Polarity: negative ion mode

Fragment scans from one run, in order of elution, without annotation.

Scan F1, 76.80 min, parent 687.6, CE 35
strong (>30%): 641.5

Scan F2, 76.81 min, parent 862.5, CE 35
strong (>30%): 635.0 663.2 725.4 764.4 793.2 794.3 804.5 814.4 815.2 815.9 843.0 844.3 845.3 860.6

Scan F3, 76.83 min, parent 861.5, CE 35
strong (>30%): 723.4 793.5 800.3 813.0 814.2 815.1 815.8 842.3 861.5
medium (5-30%): 795.7 811.1 816.8 824.6 840.9

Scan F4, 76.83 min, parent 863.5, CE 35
strong (>30%): 642.9 815.8 832.6 861.7
medium (5-30%): 621.8 626.3 711.6 819.7 829.4 831.3 843.2 844.4 845.3 863.4

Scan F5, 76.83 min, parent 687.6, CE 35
strong (>30%): 641.5

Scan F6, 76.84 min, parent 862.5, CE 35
strong (>30%): 747.5 775.2 791.9 792.6 793.5 794.3 814.9 815.8 842.2 843.7 844.7 860.4
medium (5-30%): 802.9 818.7

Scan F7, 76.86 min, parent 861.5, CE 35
strong (>30%): 800.3 814.4 815.4 843.7 844.6 859.5
medium (5-30%): 524.3 706.0 731.6 793.4 801.6 803.3 813.4 846.7

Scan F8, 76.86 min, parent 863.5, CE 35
strong (>30%): 725.6 793.8 794.8 795.6 815.0 817.0 818.7 819.5 827.9 843.5 845.4 846.0 847.9 861.5

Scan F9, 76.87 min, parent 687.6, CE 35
strong (>30%): 641.5

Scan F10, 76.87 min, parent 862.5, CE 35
strong (>30%): 705.0 794.3 814.4 815.6 816.6 824.2 825.6 843.2 844.5
medium (5-30%): 635.4 708.0 782.3 809.2 828.3

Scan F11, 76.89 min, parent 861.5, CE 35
strong (>30%): 577.3 769.0 791.7 792.5 793.5 805.5 814.3 815.5 816.4 824.4 825.5 845.3 846.4 859.6

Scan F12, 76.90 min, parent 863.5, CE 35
strong (>30%): 609.2 726.8 793.4 794.9 815.7 817.2 818.5 844.9 846.3
medium (5-30%): 607.4 725.6 769.4 825.4 849.3

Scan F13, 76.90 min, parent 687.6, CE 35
strong (>30%): 641.6

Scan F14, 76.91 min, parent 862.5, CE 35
strong (>30%): 425.1 593.3 597.0 635.9 793.5 800.2 814.8 815.9 824.4 843.7 844.5 845.8 846.8 860.7

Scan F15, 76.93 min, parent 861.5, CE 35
strong (>30%): 581.4 725.8 773.1 792.5 799.3 814.7 815.7 824.5 839.1 841.4 843.4 844.6 846.6 859.7

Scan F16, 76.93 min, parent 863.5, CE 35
strong (>30%): 553.2 611.2 648.8 724.8 776.5 784.5 815.7 816.6 818.4 843.2 845.2 847.4 861.9
medium (5-30%): 793.2

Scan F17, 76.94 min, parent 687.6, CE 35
strong (>30%): 641.6

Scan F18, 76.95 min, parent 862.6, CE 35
strong (>30%): 492.7 624.6 726.6 776.7 782.0 793.7 811.5 815.7 824.7 829.3 841.1 844.1 846.9 860.2

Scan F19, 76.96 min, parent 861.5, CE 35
strong (>30%): 724.8 791.5 792.3 794.0 814.1 815.4 824.5 825.5 841.6 843.4 844.4 858.8 859.9 861.6

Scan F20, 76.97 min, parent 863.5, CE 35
strong (>30%): 450.8 609.3 663.5 708.5 725.8 793.4 815.3 816.2 817.2 844.6 861.4
medium (5-30%): 586.1 727.7 847.7

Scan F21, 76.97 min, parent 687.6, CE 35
strong (>30%): 641.5

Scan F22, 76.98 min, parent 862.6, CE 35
strong (>30%): 747.7 776.1 792.6 793.3 794.5 815.4 816.4 817.5 825.1 843.4 845.5 847.3 860.5
medium (5-30%): 842.2

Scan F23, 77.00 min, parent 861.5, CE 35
strong (>30%): 706.7 791.6 792.4 794.3 799.4 805.4 813.2 814.0 814.9 816.0 817.1 841.6 843.4 845.4

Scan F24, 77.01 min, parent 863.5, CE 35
strong (>30%): 397.1 585.4 611.7 622.0 703.4 726.5 727.7 794.0 816.6 817.4 818.4 836.3 845.3 861.6

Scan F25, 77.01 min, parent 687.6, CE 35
strong (>30%): 641.6

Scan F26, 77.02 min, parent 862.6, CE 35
strong (>30%): 635.3 793.4 808.4 814.4 815.6 816.9 819.4 824.4 843.1 844.3 845.4 846.2 847.4 860.9

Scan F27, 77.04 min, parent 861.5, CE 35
strong (>30%): 668.8 732.3 734.4 791.5 793.0 799.4 807.4 813.8 814.8 817.7 824.5 841.7 845.4 846.7

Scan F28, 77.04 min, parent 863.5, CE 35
strong (>30%): 476.1 550.2 588.9 622.3 707.5 713.4 739.7 815.9 817.0 817.9 828.6 843.3 844.4 849.6

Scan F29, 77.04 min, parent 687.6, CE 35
strong (>30%): 641.5

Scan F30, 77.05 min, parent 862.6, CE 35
strong (>30%): 464.8 725.7 789.5 793.7 794.7 800.5 814.4 815.4 817.4 824.5 841.0 842.9 843.6 845.1

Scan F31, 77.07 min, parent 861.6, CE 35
strong (>30%): 577.3 581.4 639.6 723.9 792.4 800.7 814.0 815.1 815.8 816.5 821.4 825.7 845.5 846.3

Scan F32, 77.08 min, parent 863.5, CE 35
strong (>30%): 815.6 816.3 818.7
medium (5-30%): 270.0 625.3 640.1 767.0 794.5 804.1 812.7 825.2 843.3 847.7 861.8

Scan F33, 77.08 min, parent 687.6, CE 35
strong (>30%): 641.5

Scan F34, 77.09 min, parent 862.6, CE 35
strong (>30%): 526.4 725.7 794.5 815.8 824.4 827.3 831.8 836.5 842.5 845.1 846.1 860.9 862.7
medium (5-30%): 815.1

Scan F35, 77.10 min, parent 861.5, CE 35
strong (>30%): 579.4 607.4 621.9 773.2 792.3 805.5 814.5 816.2 817.4 841.5 843.3 844.6 845.4 859.1

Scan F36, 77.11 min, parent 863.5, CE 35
strong (>30%): 793.8 815.6 816.7 817.9 843.4 845.5
medium (5-30%): 453.3 604.2 726.3 727.2 773.0 798.5 844.2 846.6

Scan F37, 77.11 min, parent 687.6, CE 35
strong (>30%): 641.5

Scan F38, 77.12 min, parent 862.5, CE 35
strong (>30%): 764.9 792.6 794.1 815.0 816.7 818.0 824.7 825.4 842.3 843.3 845.7 846.7 847.6 860.5

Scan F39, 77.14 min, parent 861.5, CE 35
strong (>30%): 793.2 801.5 813.3 814.1 815.2 816.3 824.5 841.2 844.8 845.5 859.6 861.5
medium (5-30%): 823.8 847.4

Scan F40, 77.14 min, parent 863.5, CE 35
strong (>30%): 719.4 765.0 772.4 816.1 824.4 843.1 845.1 847.4
medium (5-30%): 526.1 553.1 769.5 775.7 776.4 796.2

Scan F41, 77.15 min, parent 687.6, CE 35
strong (>30%): 641.5

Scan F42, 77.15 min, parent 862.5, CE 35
strong (>30%): 402.9 593.1 707.7 724.6 725.9 815.0 816.1 817.1 824.3 843.8 844.7
medium (5-30%): 582.3 820.1 827.5

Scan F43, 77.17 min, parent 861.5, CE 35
strong (>30%): 579.3 725.8 814.9 815.9 824.0
medium (5-30%): 621.4 675.0 773.7 792.5 797.7 802.5 807.4 845.7 859.6

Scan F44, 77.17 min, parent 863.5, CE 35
strong (>30%): 369.9 380.9 399.2 621.9 636.4 776.4 815.7 818.4 842.9 846.7
medium (5-30%): 645.6 699.7 786.5 826.3

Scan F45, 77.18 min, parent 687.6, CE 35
strong (>30%): 641.5

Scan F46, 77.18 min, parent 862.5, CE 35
strong (>30%): 764.1 794.4 814.6 815.5 816.2 824.4 843.3 845.2 847.5
medium (5-30%): 386.5 749.4 792.6 831.4 832.4

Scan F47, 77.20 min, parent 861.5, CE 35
strong (>30%): 581.4 640.0 706.6 793.6 813.4 814.3 814.9 815.8 824.5 841.3 842.3 843.3 845.4 859.9

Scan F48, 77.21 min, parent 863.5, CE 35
strong (>30%): 606.9 727.2 730.4 793.2 815.7 828.4 844.1 861.4
medium (5-30%): 380.0 610.8 612.1 698.4 768.2 846.5

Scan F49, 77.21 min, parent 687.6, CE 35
strong (>30%): 641.5

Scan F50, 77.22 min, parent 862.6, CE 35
strong (>30%): 792.4 793.3 815.5 824.5 843.2
medium (5-30%): 593.3 635.1 698.7 708.6 814.5 817.3 825.7 829.3 847.4

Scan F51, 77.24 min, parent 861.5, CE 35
strong (>30%): 783.6 792.7 793.7 813.4 814.6 815.5 816.5 819.1 824.5 843.9 859.4
medium (5-30%): 605.3 826.8 847.7

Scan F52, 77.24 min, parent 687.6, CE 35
strong (>30%): 641.5

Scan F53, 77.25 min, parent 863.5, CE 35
strong (>30%): 797.3 809.3 815.2 816.3 844.4 845.1 846.4 861.4
medium (5-30%): 379.9 594.2 600.9 751.9 817.6 847.6

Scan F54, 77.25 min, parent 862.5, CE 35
strong (>30%): 507.1 724.7 732.2 758.0 793.9 802.3 814.5 815.3 818.0 824.5 826.8 842.7 844.4 845.4

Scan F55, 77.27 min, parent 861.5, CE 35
strong (>30%): 579.3 737.5 792.6 814.6 815.8 841.6 843.3 859.3
medium (5-30%): 773.7 791.6 800.3 803.4 813.5 842.5

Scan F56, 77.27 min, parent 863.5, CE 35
strong (>30%): 621.9 641.2 696.7 760.9 772.9 794.0 817.0 819.8 843.2 844.2 845.5 846.5 849.5 861.5

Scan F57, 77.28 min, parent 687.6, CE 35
strong (>30%): 641.5

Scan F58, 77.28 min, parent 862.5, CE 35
strong (>30%): 815.4 816.2 845.6
medium (5-30%): 592.8 761.3 764.7 776.1 824.4 842.0 843.6 844.6 846.6 847.5 862.5

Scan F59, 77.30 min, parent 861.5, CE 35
strong (>30%): 463.1 581.2 720.9 723.6 725.8 791.0 793.8 814.2 815.1 815.9 822.5 824.5 825.4 841.4

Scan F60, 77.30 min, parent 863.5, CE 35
strong (>30%): 622.0 708.6 800.6 815.8 816.7 830.5
medium (5-30%): 345.1 590.2 789.6 794.6 810.5 824.8 844.2 845.6

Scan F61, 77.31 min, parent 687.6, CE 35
strong (>30%): 641.5

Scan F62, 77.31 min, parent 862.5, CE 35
strong (>30%): 581.7 814.4 815.4 824.9 842.5 845.5 860.7 862.6
medium (5-30%): 724.8 794.5 818.2 841.4 846.8 847.6

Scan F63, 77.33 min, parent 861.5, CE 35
strong (>30%): 792.8 814.3 815.3 824.4 841.5 845.3 859.5
medium (5-30%): 723.4 771.6 799.4 813.1 826.3 842.5 843.5

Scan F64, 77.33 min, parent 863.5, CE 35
strong (>30%): 531.2 534.8 725.7 727.2 789.1 793.8 815.8 816.7 824.0 825.5 827.5 841.9 842.8 846.4

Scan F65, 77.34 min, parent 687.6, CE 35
strong (>30%): 641.5

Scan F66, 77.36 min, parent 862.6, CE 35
strong (>30%): 422.3 609.3 609.9 649.2 679.8 703.7 724.9 765.7 793.2 814.6 815.3 824.1 843.1 844.8

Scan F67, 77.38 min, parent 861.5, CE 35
strong (>30%): 609.1 709.5 727.5 773.3 793.5 805.6 813.4 815.3 816.5 825.3 841.3 843.4 844.5 846.4

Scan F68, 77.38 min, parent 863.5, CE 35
strong (>30%): 339.0 623.2 664.4 795.0 801.1 809.6 810.3 816.1 825.6 827.2 829.5 843.3 844.2 846.5

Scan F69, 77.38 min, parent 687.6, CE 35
strong (>30%): 641.6

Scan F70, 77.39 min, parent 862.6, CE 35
strong (>30%): 589.0 685.5 740.1 792.3 800.1 806.0 815.0 824.5 834.7 842.9 844.4 845.3 847.4 860.6

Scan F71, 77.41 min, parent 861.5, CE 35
strong (>30%): 617.1 813.7 814.7 815.4 825.5 845.3 846.3 859.1
medium (5-30%): 548.3 550.7 734.0 791.6 800.2 841.3

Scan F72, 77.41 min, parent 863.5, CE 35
strong (>30%): 634.4 681.5 716.4 757.2 789.1 794.4 795.8 802.8 815.9 816.9 817.7 845.3 846.3 848.9

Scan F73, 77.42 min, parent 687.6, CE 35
strong (>30%): 641.5

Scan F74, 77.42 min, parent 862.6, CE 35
strong (>30%): 572.2 636.3 776.8 783.3 793.7 815.1 816.8 817.8 824.5 842.7 843.5 845.2 849.7
medium (5-30%): 687.3

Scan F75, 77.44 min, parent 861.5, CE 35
strong (>30%): 551.1 580.4 605.9 813.2 814.0 815.2 816.1 824.6 840.0 841.3 843.2 845.3 861.7
medium (5-30%): 343.1

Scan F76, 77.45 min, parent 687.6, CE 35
strong (>30%): 641.5

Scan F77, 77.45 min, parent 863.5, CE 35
strong (>30%): 621.2 625.7 660.7 673.2 770.4 794.8 816.6 819.4 828.5 844.2 845.0 846.6 847.2 849.8

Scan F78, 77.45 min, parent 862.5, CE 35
strong (>30%): 425.6 531.2 782.3 789.2 792.8 794.8 815.5 824.1 828.3 844.5 845.5 846.2 847.6 860.3

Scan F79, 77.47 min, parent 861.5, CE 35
strong (>30%): 708.3 792.2 814.0 815.1 815.9 824.7 841.3 842.9 843.8 844.6 861.3
medium (5-30%): 768.2 807.5 847.4

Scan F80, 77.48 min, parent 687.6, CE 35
strong (>30%): 641.5

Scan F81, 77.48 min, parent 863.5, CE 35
strong (>30%): 643.9 793.0 794.3 818.2 843.5
medium (5-30%): 547.5 622.0 657.8 725.5 798.5 809.6 815.5 845.4 849.4

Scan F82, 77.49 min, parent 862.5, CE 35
strong (>30%): 550.8 725.2 792.6 804.4 814.5 815.4 818.1 824.4 842.4 843.4 844.9 845.5 846.5 847.3

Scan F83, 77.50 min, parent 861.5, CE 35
strong (>30%): 578.4 774.8 799.3 812.9 814.6 815.3 816.4 818.1 824.1 841.6 842.4 845.1 846.2 859.4

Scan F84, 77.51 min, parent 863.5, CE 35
strong (>30%): 538.3 663.2 802.2 830.5 842.9 844.1 845.4 847.0 847.9 863.3
medium (5-30%): 640.4 793.1 815.3 816.1

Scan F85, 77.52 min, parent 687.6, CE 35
strong (>30%): 641.5

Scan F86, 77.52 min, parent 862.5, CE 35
strong (>30%): 622.1 815.7 816.7 824.3 842.5 843.3 845.3 847.3
medium (5-30%): 593.1 710.1 792.5 817.5 849.0 862.4

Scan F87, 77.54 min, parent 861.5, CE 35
strong (>30%): 803.9 815.3 824.5 844.6 845.9 859.5
medium (5-30%): 526.1 699.4 782.2 792.8 801.6 813.8 841.4 843.1

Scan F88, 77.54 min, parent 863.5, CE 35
strong (>30%): 579.2 609.3 612.3 705.1 734.7 755.7 775.0 776.2 794.4 827.4 831.8 844.2 845.2 847.5

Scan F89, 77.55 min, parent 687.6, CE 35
strong (>30%): 641.5

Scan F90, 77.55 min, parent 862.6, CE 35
strong (>30%): 725.7 726.8 815.0 816.6 824.5 825.7 842.8 844.4 845.8
medium (5-30%): 551.8 638.0 782.1 807.6 862.3

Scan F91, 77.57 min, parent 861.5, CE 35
strong (>30%): 754.8 791.8 792.5 793.4 824.4 841.8 843.0
medium (5-30%): 580.2 706.5 775.8 816.8 844.3 846.4 859.5
